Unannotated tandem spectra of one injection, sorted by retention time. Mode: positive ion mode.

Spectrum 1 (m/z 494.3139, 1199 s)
89.0595 <1>, 133.0856 <1>, 309.2788 <4>, 310.2821 <1>, 494.3130 <100>

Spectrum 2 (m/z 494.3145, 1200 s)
89.0597 <1>, 133.0867 <1>, 309.2795 <5>, 310.2827 <1>, 494.3135 <100>

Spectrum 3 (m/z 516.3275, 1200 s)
89.0595 <1>, 133.0861 <1>, 309.2789 <4>, 310.2823 <1>, 516.3260 <100>

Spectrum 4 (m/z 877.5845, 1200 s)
595.3284 <1>, 667.3504 <1>, 877.5840 <100>

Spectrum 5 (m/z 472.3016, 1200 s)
89.0595 <2>, 133.0860 <2>, 177.1117 <1>, 309.2786 <6>, 310.2827 <1>, 472.3000 <100>

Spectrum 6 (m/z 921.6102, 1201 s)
639.3558 <1>, 711.3754 <1>, 921.6105 <100>

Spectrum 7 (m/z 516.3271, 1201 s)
89.0598 <1>, 133.0863 <1>, 309.2792 <5>, 310.2830 <1>, 516.3264 <100>

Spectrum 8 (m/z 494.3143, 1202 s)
89.0595 <1>, 133.0859 <1>, 177.1121 <1>, 309.2791 <4>, 310.2821 <1>, 494.3136 <100>

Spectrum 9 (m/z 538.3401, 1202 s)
89.0596 <1>, 133.0859 <1>, 309.2788 <4>, 310.2823 <1>, 538.3393 <100>

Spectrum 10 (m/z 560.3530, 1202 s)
89.0593 <1>, 309.2786 <4>, 310.2826 <1>, 494.3138 <1>, 494.8152 <1>, 560.3522 <100>

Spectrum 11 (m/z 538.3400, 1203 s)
89.0594 <1>, 133.0858 <1>, 309.2792 <5>, 310.2824 <1>, 538.3392 <100>

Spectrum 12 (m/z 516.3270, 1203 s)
89.0596 <1>, 133.0855 <1>, 309.2791 <4>, 310.2823 <1>, 516.3264 <100>

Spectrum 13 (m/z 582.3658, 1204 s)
133.0863 <1>, 309.2788 <3>, 310.2819 <1>, 516.3276 <2>, 516.8280 <1>, 582.3657 <100>

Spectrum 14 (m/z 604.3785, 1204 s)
226.9516 <1>, 265.9621 <1>, 309.2792 <3>, 310.2829 <1>, 538.3395 <3>, 538.8416 <2>, 539.3428 <1>, 604.3791 <100>

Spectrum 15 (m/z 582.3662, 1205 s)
133.0853 <1>, 309.2785 <3>, 310.2826 <1>, 516.3254 <1>, 516.8297 <1>, 582.3656 <100>

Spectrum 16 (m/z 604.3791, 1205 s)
226.9530 <1>, 265.9624 <2>, 309.2785 <4>, 310.2831 <1>, 538.3405 <3>, 538.8399 <1>, 604.3793 <100>

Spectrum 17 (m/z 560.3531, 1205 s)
89.0590 <1>, 133.0854 <1>, 309.2789 <4>, 310.2829 <1>, 560.3525 <100>

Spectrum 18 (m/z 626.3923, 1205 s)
226.9522 <2>, 309.2786 <3>, 560.3530 <3>, 560.8522 <3>, 626.3930 <100>

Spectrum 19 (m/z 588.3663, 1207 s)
587.3589 <3>, 588.3661 <100>

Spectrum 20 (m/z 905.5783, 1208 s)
90.9768 <7>, 226.9518 <8>, 362.9256 <5>, 430.9120 <6>, 702.4702 <7>, 703.4699 <3>, 903.5936 <9>, 905.5797 <100>

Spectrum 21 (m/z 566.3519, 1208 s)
90.9766 <11>, 158.9634 <3>, 226.9519 <36>, 283.2645 <4>, 294.9397 <4>, 362.9264 <5>, 566.3528 <100>

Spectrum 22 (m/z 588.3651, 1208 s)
283.2637 <3>, 555.3334 <3>, 588.3659 <100>

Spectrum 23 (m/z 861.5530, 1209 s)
90.9769 <3>, 226.9511 <2>, 859.5649 <3>, 861.5540 <100>

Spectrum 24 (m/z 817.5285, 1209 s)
815.5455 <2>, 817.5281 <100>

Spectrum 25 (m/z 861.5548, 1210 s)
226.9534 <2>, 859.5718 <2>, 861.5536 <100>

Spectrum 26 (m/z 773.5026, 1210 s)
90.9769 <3>, 226.9521 <5>, 362.9260 <2>, 703.4732 <3>, 773.5007 <100>

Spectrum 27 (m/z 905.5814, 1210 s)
90.9765 <10>, 158.9649 <4>, 226.9512 <12>, 362.9268 <10>, 430.9138 <8>, 702.4703 <9>, 905.5790 <100>

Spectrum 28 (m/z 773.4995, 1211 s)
90.9765 <3>, 226.9506 <4>, 362.9240 <1>, 703.4740 <2>, 704.4745 <1>, 773.5006 <100>

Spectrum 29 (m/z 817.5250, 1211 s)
226.9519 <2>, 817.5261 <100>

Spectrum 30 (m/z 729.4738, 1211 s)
591.5323 <2>, 729.4741 <100>

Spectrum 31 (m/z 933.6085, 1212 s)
226.9523 <4>, 933.6091 <100>

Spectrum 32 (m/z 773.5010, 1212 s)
90.9769 <2>, 158.9633 <1>, 226.9515 <4>, 362.9272 <2>, 703.4715 <2>, 771.5119 <2>, 773.5006 <100>

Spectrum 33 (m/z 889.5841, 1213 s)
226.9510 <5>, 889.5836 <100>

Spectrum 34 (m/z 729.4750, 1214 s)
226.9496 <2>, 591.5312 <2>, 729.4745 <100>

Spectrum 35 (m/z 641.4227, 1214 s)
215.1269 <1>, 309.2779 <2>, 639.4044 <2>, 641.4220 <100>

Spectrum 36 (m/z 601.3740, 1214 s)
226.9513 <1>, 309.2784 <3>, 568.3386 <1>, 599.4040 <1>, 601.3737 <100>

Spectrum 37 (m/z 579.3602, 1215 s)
226.9509 <2>, 309.2790 <4>, 579.3604 <100>

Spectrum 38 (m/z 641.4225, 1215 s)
215.1270 <1>, 309.2795 <1>, 641.4220 <100>

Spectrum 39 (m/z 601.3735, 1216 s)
215.1274 <2>, 309.2794 <3>, 568.3389 <1>, 568.8419 <1>, 599.4017 <2>, 601.3728 <100>

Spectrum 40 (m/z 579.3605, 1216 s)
215.1273 <2>, 309.2784 <3>, 310.2827 <1>, 579.3602 <100>

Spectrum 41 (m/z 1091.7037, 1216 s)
809.4478 <3>, 810.4517 <1>, 903.5994 <3>, 904.6055 <1>, 1089.6882 <2>, 1091.7041 <100>

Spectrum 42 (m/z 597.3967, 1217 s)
215.1278 <1>, 226.9514 <1>, 309.2784 <2>, 595.3762 <1>, 597.3965 <100>

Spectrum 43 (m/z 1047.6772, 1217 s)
765.4249 <1>, 859.5735 <2>, 1045.6603 <2>, 1047.6780 <100>

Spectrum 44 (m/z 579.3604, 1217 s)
309.2771 <2>, 310.2823 <1>, 546.3272 <2>, 579.3601 <100>

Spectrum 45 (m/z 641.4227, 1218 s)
641.4216 <100>

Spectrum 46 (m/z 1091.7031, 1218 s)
809.4476 <3>, 903.5969 <2>, 1025.6350 <2>, 1089.6860 <3>, 1091.7040 <100>

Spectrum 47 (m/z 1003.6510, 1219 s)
226.9492 <1>, 1001.6369 <2>, 1003.6512 <100>

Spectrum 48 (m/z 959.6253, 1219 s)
226.9506 <1>, 309.2797 <1>, 677.3729 <1>, 957.6110 <2>, 959.6245 <100>

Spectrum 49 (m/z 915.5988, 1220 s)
913.5828 <2>, 915.5993 <100>

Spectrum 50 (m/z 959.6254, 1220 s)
226.9503 <1>, 957.6105 <3>, 959.6258 <100>

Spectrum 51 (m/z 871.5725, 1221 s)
226.9522 <2>, 869.5565 <2>, 871.5735 <100>

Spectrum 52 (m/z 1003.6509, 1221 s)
226.9517 <3>, 1001.6378 <4>, 1003.6511 <100>

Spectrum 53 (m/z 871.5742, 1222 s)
226.9513 <3>, 869.5578 <2>, 871.5737 <100>

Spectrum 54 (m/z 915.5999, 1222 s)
226.9530 <2>, 913.5886 <3>, 915.6008 <100>

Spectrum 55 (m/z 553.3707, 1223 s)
551.3545 <4>, 553.3707 <100>

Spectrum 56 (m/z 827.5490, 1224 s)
226.9513 <4>, 825.5322 <3>, 827.5486 <100>

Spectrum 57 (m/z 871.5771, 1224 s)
90.9762 <4>, 226.9521 <5>, 871.5741 <100>

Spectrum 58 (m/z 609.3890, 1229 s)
309.2788 <4>, 609.3896 <100>

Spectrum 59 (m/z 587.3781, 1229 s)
309.2782 <3>, 587.3763 <100>

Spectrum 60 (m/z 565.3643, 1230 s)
90.9764 <19>, 158.9641 <6>, 226.9510 <53>, 294.9383 <6>, 362.9268 <11>, 565.3632 <100>

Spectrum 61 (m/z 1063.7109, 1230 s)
90.9759 <4>, 226.9503 <5>, 1061.6937 <12>, 1063.7073 <100>

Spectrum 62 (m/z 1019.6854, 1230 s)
226.9504 <5>, 1017.6656 <9>, 1019.6827 <100>

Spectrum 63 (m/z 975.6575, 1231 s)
90.9767 <7>, 158.9636 <5>, 226.9515 <10>, 362.9256 <5>, 430.9139 <6>, 702.4681 <7>, 973.6407 <13>, 975.6565 <100>

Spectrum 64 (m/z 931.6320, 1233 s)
929.6120 <8>, 931.6304 <100>

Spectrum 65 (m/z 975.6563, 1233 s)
90.9767 <10>, 158.9646 <6>, 226.9514 <9>, 362.9264 <5>, 420.2133 <4>, 430.9147 <8>, 702.4705 <7>, 973.6398 <21>, 975.6574 <100>

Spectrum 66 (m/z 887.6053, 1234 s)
90.9774 <5>, 226.9520 <7>, 885.5861 <6>, 887.6042 <100>

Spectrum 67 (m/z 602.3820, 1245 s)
90.9765 <5>, 226.9514 <6>, 265.9632 <6>, 602.3820 <100>

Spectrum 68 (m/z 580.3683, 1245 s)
242.9262 <3>, 580.3691 <100>

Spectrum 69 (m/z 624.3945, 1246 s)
90.9765 <6>, 226.9519 <11>, 624.3951 <100>

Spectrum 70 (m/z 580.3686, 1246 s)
226.9523 <2>, 242.9250 <2>, 580.3682 <100>

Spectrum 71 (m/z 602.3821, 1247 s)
90.9766 <4>, 226.9517 <5>, 265.9627 <6>, 602.3813 <100>

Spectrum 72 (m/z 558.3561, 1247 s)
216.9233 <5>, 226.9516 <5>, 558.3560 <100>

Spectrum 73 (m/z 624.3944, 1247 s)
216.9238 <4>, 226.9526 <6>, 624.3937 <100>

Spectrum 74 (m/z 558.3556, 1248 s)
216.9235 <4>, 226.9513 <5>, 558.3547 <100>

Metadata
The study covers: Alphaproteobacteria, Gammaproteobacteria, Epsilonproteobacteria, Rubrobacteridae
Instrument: maXis
Extract: acetone extract of biomass
Material: bacterial cells
Method: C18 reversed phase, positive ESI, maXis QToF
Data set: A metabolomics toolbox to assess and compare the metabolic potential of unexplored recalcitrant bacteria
